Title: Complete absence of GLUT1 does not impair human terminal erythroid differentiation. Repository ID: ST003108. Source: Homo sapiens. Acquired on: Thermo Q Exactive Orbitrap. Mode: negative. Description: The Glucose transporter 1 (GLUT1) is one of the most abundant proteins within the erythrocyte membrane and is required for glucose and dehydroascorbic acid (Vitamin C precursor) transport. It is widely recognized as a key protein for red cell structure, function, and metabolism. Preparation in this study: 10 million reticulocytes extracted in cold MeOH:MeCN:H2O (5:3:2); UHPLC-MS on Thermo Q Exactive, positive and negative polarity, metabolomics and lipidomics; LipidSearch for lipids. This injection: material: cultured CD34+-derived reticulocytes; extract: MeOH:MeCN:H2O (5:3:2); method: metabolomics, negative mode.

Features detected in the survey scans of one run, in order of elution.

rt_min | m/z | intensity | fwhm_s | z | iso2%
0.23 | 118.9254 | 5.1e3 | 10 | - | -
0.23 | 449.0430 | 2.1e3 | 24 | - | -
0.23 | 657.1579 | 1.3e3 | 4 | - | -
0.24 | 597.0986 | 2.0e3 | 17 | - | -
0.25 | 224.0317 | 1.7e3 | 2 | - | -
0.25 | 445.0844 | 1.4e3 | 11 | - | -
0.25 | 378.9222 | 1.4e3 | 4 | - | -
0.26 | 127.0750 | 1.3e3 | 14 | - | -
0.26 | 271.8606 | 1.3e3 | 15 | - | -
0.27 | 150.8883 | 1.4e4 | 3 | - | -
0.27 | 162.9668 | 7.6e3 | 9 | - | -
0.27 | 152.8854 | 5.4e3 | 4 | - | -
0.27 | 137.8905 | 5.2e3 | 22 | - | -
0.27 | 132.9220 | 3.4e3 | 9 | - | -
0.27 | 120.8953 | 3.0e3 | 4 | - | -
0.27 | 177.8589 | 2.1e3 | 20 | - | -
0.27 | 128.9581 | 1.8e3 | 12 | - | -
0.27 | 176.8579 | 1.6e3 | 18 | - | -
0.27 | 151.8884 | 1.5e3 | 3 | - | -
0.27 | 179.8591 | 1.4e3 | 6 | - | -
0.28 | 134.9717 | 5.1e3 | 9 | - | -
0.28 | 130.9822 | 3.0e3 | 23 | - | -
0.28 | 144.9222 | 1.9e3 | 15 | - | -
0.28 | 346.0555 | 1.7e3 | 6 | - | -
0.28 | 145.0313 | 1.5e3 | 18 | - | -
0.29 | 99.9241 | 4.3e3 | 2 | - | -
0.29 | 126.9036 | 1.7e3 | 21 | - | -
0.31 | 95.9786 | 2.3e3 | 19 | - | -
0.31 | 118.9406 | 1.4e3 | 13 | - | -
0.31 | 184.9491 | 1.3e3 | 4 | - | -
0.31 | 121.0280 | 2.2e4 | 6 | - | -
0.31 | 581.1400 | 2.1e3 | 22 | - | -
0.31 | 101.0592 | 1.8e3 | 20 | - | -
0.31 | 115.0499 | 1.3e3 | 17 | - | -
0.32 | 118.9314 | 1.7e3 | 11 | - | -
0.32 | 731.1764 | 1.6e3 | 12 | - | -
0.32 | 209.8491 | 1.3e3 | 10 | - | -
0.33 | 132.9219 | 2.7e3 | 4 | - | -
0.34 | 158.8919 | 7.0e3 | 7 | - | -
0.34 | 186.9285 | 2.0e3 | 11 | - | -
0.34 | 231.0213 | 1.6e3 | 13 | - | -
0.34 | 85.0027 | 1.5e3 | 12 | - | -
0.34 | 127.0750 | 1.3e3 | 10 | - | -
0.35 | 216.0541 | 1.5e3 | 6 | - | -
0.36 | 160.9753 | 1.8e3 | 15 | - | -
0.36 | 113.0341 | 1.5e3 | 15 | - | -
0.36 | 182.8606 | 1.4e3 | 15 | - | -
0.36 | 803.1969 | 1.3e3 | 3 | - | -
0.37 | 118.0284 | 3.5e3 | 18 | - | -
0.37 | 92.0238 | 2.2e3 | 5 | - | -
0.37 | 144.0653 | 1.6e3 | 13 | - | -
0.37 | 684.1725 | 1.5e3 | 12 | - | -
0.37 | 168.9719 | 1.5e3 | 10 | - | -
0.37 | 732.1759 | 1.3e3 | 4 | - | -
0.37 | 747.1360 | 1.3e3 | 27 | - | -
0.38 | 78.9172 | 3.0e3 | 9 | - | -
0.39 | 132.9221 | 3.5e3 | 8 | - | -
0.39 | 161.9124 | 1.6e3 | 20 | - | -
0.39 | 184.9491 | 1.3e3 | 6 | - | -
0.40 | 111.0185 | 4.1e3 | 19 | - | -
0.40 | 88.9864 | 2.0e3 | 7 | - | -
0.40 | 210.8480 | 1.8e3 | 4 | - | -
0.40 | 91.0271 | 1.6e3 | 24 | - | -
0.40 | 124.9818 | 1.3e3 | 5 | - | -
0.42 | 118.9254 | 4.6e3 | 3 | - | -
0.42 | 276.9083 | 1.4e3 | 19 | - | -
0.42 | 99.0436 | 1.3e3 | 5 | - | -
0.42 | 174.9458 | 1.3e3 | 4 | - | -
0.43 | 125.0230 | 1.5e3 | 25 | - | -
0.43 | 187.8878 | 1.3e3 | 15 | - | -
0.43 | 352.9453 | 1.3e3 | 6 | - | -
0.43 | 135.8934 | 1.2e4 | 5 | - | -
0.43 | 507.1210 | 4.2e3 | 23 | - | -
0.43 | 129.9744 | 3.5e3 | 10 | - | -
0.43 | 216.0171 | 1.4e3 | 7 | - | -
0.44 | 150.8883 | 1.1e4 | 4 | - | -
0.44 | 74.9603 | 5.6e3 | 9 | - | -
0.44 | 99.9242 | 4.9e3 | 11 | - | -
0.44 | 640.1276 | 2.5e3 | 4 | - | -
0.44 | 118.0396 | 1.9e3 | 14 | - | -
0.44 | 113.0593 | 1.8e3 | 9 | - | -
0.44 | 200.8885 | 1.7e3 | 6 | - | -
0.44 | 172.8886 | 1.6e3 | 6 | - | -
0.44 | 96.0075 | 1.6e3 | 25 | - | -
0.44 | 376.9064 | 1.5e3 | 15 | - | -
0.44 | 522.0828 | 1.4e3 | 9 | - | -
0.45 | 158.9773 | 6.5e3 | 23 | - | -
0.45 | 730.1782 | 2.7e3 | 25 | - | -
0.45 | 174.8599 | 1.8e3 | 4 | - | -
0.45 | 804.1068 | 1.6e3 | 6 | - | -
0.45 | 178.9330 | 1.3e3 | 3 | - | -
0.46 | 240.0581 | 1.1e4 | 11 | 1 | -
0.46 | 174.9549 | 3.0e3 | 17 | - | -
0.46 | 84.0268 | 2.6e3 | 7 | - | -
0.46 | 150.9612 | 2.2e3 | 4 | - | -
0.46 | 155.0701 | 2.2e3 | 5 | - | -
0.46 | 154.9271 | 1.7e3 | 4 | - | -
0.46 | 165.0182 | 1.6e3 | 4 | - | -
0.46 | 197.0034 | 1.6e3 | 4 | - | -
0.46 | 671.0992 | 1.5e3 | 9 | - | -
